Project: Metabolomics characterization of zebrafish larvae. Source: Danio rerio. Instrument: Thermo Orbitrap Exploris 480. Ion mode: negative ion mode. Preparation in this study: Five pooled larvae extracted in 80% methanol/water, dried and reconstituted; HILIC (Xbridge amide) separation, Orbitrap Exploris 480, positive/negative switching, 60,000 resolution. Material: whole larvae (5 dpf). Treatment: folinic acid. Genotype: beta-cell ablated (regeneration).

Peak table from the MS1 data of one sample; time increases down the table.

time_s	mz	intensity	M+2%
446	769.114	1.6e5	-
446	330.880	1.5e5	-
446	480.092	1.4e5	-
446	198.918	1.3e5	-
446	398.038	1.3e5	-
446	786.122	1.2e5	-
446	362.084	9.1e4	-
447	227.104	6.1e5	-
447	196.895	5.8e5	-
447	217.083	5.7e5	-
447	233.078	5.6e5	-
447	334.880	5.5e5	-
447	689.149	4.7e5	-
447	540.054	4.3e5	-
447	412.869	3.7e5	-
447	236.903	3.4e5	-
447	344.006	3.2e5	-
447	413.044	3.0e5	-
447	318.143	2.8e5	-
447	186.965	2.8e5	-
447	559.086	2.7e5	-
447	442.017	2.6e5	-
447	232.902	2.5e5	-
447	387.010	2.5e5	-
447	254.123	2.4e5	-
447	209.030	2.4e5	-
447	505.012	2.3e5	-
447	243.099	2.2e5	-
447	274.104	1.9e5	-
447	96.976	1.8e5	-
447	175.946	1.6e5	-
447	492.007	1.6e5	-
447	267.962	1.5e5	-
447	688.146	1.5e5	-
447	514.082	1.4e5	-
447	642.092	1.3e5	-
447	296.056	1.1e5	-
447	260.089	2.5e5	-
447	254.959	1.8e5	-
447	457.036	1.7e5	-
447	314.893	1.6e5	-
447	176.944	1.2e5	-
447	219.062	9.9e4	-
447	305.974	9.2e4	-
447	278.489	8.1e4	-
448	108.013	4.5e5	-
448	219.023	3.5e5	-
448	191.067	1.4e5	-
448	199.002	1.2e5	-
448	272.110	1.1e5	-
448	99.009	9.1e4	-
448	201.041	6.8e4	-
449	293.486	4.7e5	-
449	292.488	3.5e5	-
449	198.983	3.2e5	-
449	264.039	2.9e5	-
449	361.452	2.9e5	-
449	313.463	2.7e5	-
449	238.981	2.6e5	-
449	625.934	2.5e5	-
449	319.973	2.3e5	-
449	178.973	2.1e5	-
449	286.478	2.0e5	-
449	202.120	1.7e5	-
449	603.965	1.7e5	-
449	176.943	1.4e5	-
449	260.000	1.3e5	-
449	302.452	1.3e5	-
449	178.960	1.3e5	-
449	301.475	1.2e5	-
449	262.033	1.1e5	-
449	95.025	8.6e4	-
449	445.097	7.9e4	-
449	300.995	7.8e4	-
449	202.091	6.4e4	-
449	519.001	5.9e4	-
449	291.986	5.7e4	-
449	319.091	5.7e5	-
449	306.066	5.4e5	-
449	252.491	5.1e5	-
449	635.188	4.4e5	-
449	587.979	4.3e5	22
449	520.004	3.6e5	-
449	311.080	3.4e5	-
449	445.053	3.1e5	-
449	312.083	2.1e5	-
449	316.589	2.1e5	-
449	270.985	1.8e5	-
449	623.166	1.6e5	-
449	264.474	1.5e5	-
449	516.973	1.4e5	-
449	269.089	1.4e5	-
449	709.121	1.3e5	-
449	735.171	1.2e5	-
449	166.995	1.1e5	-
449	634.185	1.0e5	-
449	196.994	1.0e5	-
449	70.800	9.9e4	-
449	169.995	9.4e4	-
449	207.015	8.1e4	-
449	294.485	8.0e4	-
449	602.997	7.2e4	-
449	171.030	7.2e4	-
449	527.971	6.9e4	-
449	105.019	6.5e4	-
449	280.949	6.0e4	-
449	164.957	5.9e4	-
449	543.944	5.3e4	-
449	272.089	5.1e4	-
449	174.954	5.1e4	-
450	212.085	3.1e5	-
450	310.003	1.4e5	-
450	136.024	1.1e5	-
450	129.019	1.0e5	-
450	329.078	8.7e4	-
450	569.551	8.6e4	-
450	582.575	7.7e4	-
450	144.049	7.0e4	-
450	190.025	6.0e4	-
450	121.016	5.2e4	-
450	283.105	5.2e4	-
451	121.033	1.8e5	-
451	373.102	1.5e5	-
451	134.018	1.0e5	-
451	307.998	8.7e4	-
451	333.029	8.4e4	-
451	146.025	5.1e4	-
451	271.034	6.1e5	-
451	201.026	5.4e5	-
451	346.054	1.6e5	-
451	187.010	1.3e5	-
451	163.025	1.0e5	-
451	480.135	1.0e5	-
451	659.027	9.4e4	-
451	257.114	9.1e4	-
451	347.121	8.3e4	-
451	188.035	8.1e4	-
451	285.114	7.6e4	-
451	358.084	7.5e4	-
451	478.004	7.2e4	-
451	450.162	6.8e4	-
451	191.011	6.5e4	-
451	334.027	5.3e4	-
451	418.584	5.1e4	-
452	350.107	6.1e5	-
452	402.995	5.5e5	-
452	111.009	3.2e5	-
452	189.052	2.4e5	-
452	265.068	2.1e5	-
452	91.044	1.9e5	-
452	159.077	1.5e5	-
452	246.489	1.4e5	-
452	365.135	1.3e5	-
452	349.103	1.1e5	-
452	165.085	1.0e5	-
452	261.109	8.0e4	-
452	347.051	6.9e4	-
452	329.010	6.9e4	-
452	287.484	6.7e4	-
452	80.002	5.7e4	-
452	97.041	5.4e4	-
452	131.059	5.1e4	-
453	166.088	4.2e5	-
453	141.017	3.1e5	-
453	240.977	2.2e5	-
453	271.070	2.0e5	-
453	220.119	1.8e5	-
453	278.976	1.7e5	-
453	251.962	1.4e5	-
453	258.075	1.3e5	-
453	250.021	1.3e5	-
453	300.950	1.2e5	-
453	261.132	1.0e5	-
453	252.924	9.8e4	-
453	206.103	9.4e4	-
453	166.095	8.9e4	-
453	234.914	8.7e4	-
453	885.901	8.4e4	-
453	265.995	8.2e4	-
453	212.065	7.7e4	-
453	281.972	7.5e4	-
453	359.109	7.4e4	-
453	291.168	7.4e4	-
453	272.074	7.3e4	-
453	115.004	7.1e4	-
453	306.462	7.0e4	-
453	158.939	6.4e4	-
453	288.052	6.3e4	-
453	356.099	6.3e4	-
453	301.109	6.2e4	-
453	146.082	5.5e4	-
453	317.110	5.4e4	-
453	274.464	5.1e4	-
453	217.003	5.1e5	-
453	273.465	1.9e5	-
453	492.982	1.2e5	-
453	203.104	1.2e5	-
453	257.474	9.8e4	-
453	355.088	9.1e4	-
453	318.966	8.0e4	-
453	886.292	7.5e4	-
453	195.033	6.2e4	-
454	287.125	3.4e5	-
454	307.981	1.3e5	-
454	321.060	1.1e5	-
455	334.436	7.4e4	-
455	281.480	5.3e4	-
455	272.973	5.1e4	-
455	341.076	2.6e5	-
455	486.221	9.4e4	-
455	149.072	6.0e4	-
456	237.989	4.4e5	-
456	481.977	2.8e5	-
456	494.001	1.5e5	-
456	402.011	1.1e5	-
456	513.315	7.9e4	-
457	810.310	1.5e5	-
457	289.116	1.2e5	-
457	809.807	8.0e4	-
457	195.114	6.0e4	-
457	217.989	1.0e5	-
457	271.473	7.4e4	-
457	199.021	5.2e4	-
458	123.061	4.0e5	-
458	216.028	3.8e5	-
458	331.128	3.4e5	-
458	521.983	3.3e5	-
458	375.154	2.5e5	-
458	537.002	2.1e5	-
458	87.009	1.3e5	-
458	457.036	1.2e5	-
458	397.115	1.1e5	-
458	301.484	8.5e4	-
458	226.128	7.7e4	-
458	216.036	5.5e4	-
458	232.014	5.4e4	-
459	894.346	5.1e5	-
459	102.056	4.8e5	-
459	439.097	4.7e5	7
459	111.009	4.4e5	-
459	196.037	3.8e5	-
459	180.095	3.7e5	-
459	77.029	3.4e5	-
459	189.088	2.8e5	-
459	181.107	2.5e5	-
459	442.017	2.3e5	-
459	893.844	2.2e5	-
459	173.009	2.0e5	-
459	280.088	1.5e5	-
459	452.121	1.4e5	-
459	452.049	1.0e5	-
459	147.030	9.7e4	-
459	457.131	9.7e4	-
459	892.840	8.6e4	-
459	294.077	8.2e4	-
459	234.914	7.7e4	-
459	389.168	7.3e4	-
459	170.013	7.1e4	-
459	536.000	6.1e4	-
459	96.976	6.1e4	-
459	179.092	6.1e4	-
459	303.095	5.8e4	-
459	278.983	5.7e4	-
459	164.039	2.4e5	-
459	180.103	6.7e4	-
460	402.165	3.5e5	-
460	365.134	2.0e5	-
460	175.072	1.3e5	-
461	111.009	3.2e5	-
461	518.143	2.9e5	-
461	286.081	1.4e5	-
461	128.035	4.4e5	-
461	109.041	2.7e5	-
461	227.065	1.8e5	-
461	250.050	1.8e5	-
461	265.021	1.8e5	-
461	341.109	1.4e5	-
461	408.206	1.4e5	-
461	87.009	1.2e5	-
461	329.087	1.2e5	-
461	280.995	1.1e5	-
461	437.102	7.8e4	-
461	287.074	7.0e4	-
461	119.017	6.8e4	-
461	96.009	5.3e4	-
462	328.128	5.9e5	-
462	291.131	4.2e5	-
462	438.105	3.5e5	-
462	151.069	2.4e5	-
462	146.060	2.0e5	-
462	313.113	1.8e5	-
462	134.062	1.6e5	-
462	125.036	9.7e4	-
462	298.142	6.7e4	-
462	403.195	6.5e4	-
462	101.072	6.0e4	-
462	151.076	5.3e4	-
463	280.036	4.4e5	-
463	312.026	1.4e5	-
463	220.062	9.2e4	-
463	378.013	6.0e4	-
463	373.209	5.8e4	-
464	228.064	4.6e5	-
464	255.139	1.0e5	-
464	211.109	7.9e4	-
464	213.049	6.3e4	-
464	202.091	6.1e4	-
464	303.051	5.9e4	-
464	383.115	5.7e4	-
465	225.065	6.1e5	-
465	74.025	2.8e5	-
465	256.130	7.2e4	-
465	182.059	6.2e4	-
465	145.008	6.0e4	-
465	108.042	1.1e5	-
465	265.075	8.3e4	-
465	646.763	5.0e4	-
466	647.767	2.6e5	-
466	287.101	1.6e5	-
466	257.070	6.4e4	-
467	174.088	5.7e5	-
467	85.004	5.5e5	-
467	265.056	2.9e5	-
467	111.009	2.5e5	-
467	202.012	2.1e5	-
467	678.279	2.1e5	-
467	374.075	1.9e5	-
467	272.065	1.3e5	-
467	677.777	1.2e5	-
467	647.265	1.2e5	-
467	275.094	1.1e5	-
467	697.256	9.4e4	-
467	113.036	9.1e4	-
467	837.848	8.9e4	-
467	671.271	8.6e4	-
467	161.057	7.5e4	-
467	314.112	7.3e4	-
467	387.200	6.1e4	-
467	677.275	5.7e4	-
467	374.114	5.4e4	-
467	638.761	5.2e4	-
468	648.268	4.6e5	-
468	229.023	2.2e5	-
468	137.054	1.9e5	-
468	179.038	1.3e5	-
468	240.120	5.6e4	-
468	342.120	1.6e5	-
468	239.077	1.4e5	-
468	114.020	7.1e4	-
468	762.816	5.2e4	-
469	222.062	1.3e5	-
469	760.811	5.5e4	-
470	780.289	8.5e4	-
470	188.068	6.2e4	-
470	731.301	5.9e5	-
470	762.315	4.2e5	-
470	730.800	3.1e5	-
470	761.813	2.3e5	-
470	120.032	2.2e5	-
470	83.025	2.0e5	-
470	780.791	1.9e5	-
470	754.806	1.5e5	-
470	723.299	1.4e5	-
470	761.312	1.1e5	-
470	729.796	8.6e4	-
470	722.798	7.5e4	-
470	753.806	6.8e4	-
470	384.098	6.1e4	-
471	106.041	1.0e5	-
471	81.368	6.8e4	-
472	730.298	1.5e5	-
472	104.043	1.1e5	-
472	96.976	7.7e4	-
473	104.035	4.2e5	-
473	117.046	1.1e5	-
473	754.306	7.1e4	-
474	401.130	5.6e5	-
474	439.086	4.7e5	-
474	845.850	3.9e5	-
474	341.109	3.8e5	-
474	864.828	3.6e5	-
474	161.046	3.0e5	-
474	384.115	2.7e5	-
474	387.115	2.5e5	-
474	121.030	2.4e5	-
474	838.842	2.1e5	-
474	864.326	1.7e5	-
474	103.015	1.2e5	-
474	837.339	8.4e4	-
474	176.949	5.8e4	-
474	806.332	5.0e4	-
475	814.334	4.2e5	-
475	845.348	2.2e5	-
475	90.706	1.4e5	-
475	90.650	1.0e5	-
475	806.834	8.7e4	-
475	888.296	7.2e4	-
475	377.085	6.0e4	-
475	813.331	1.5e5	-
475	761.757	1.4e5	-
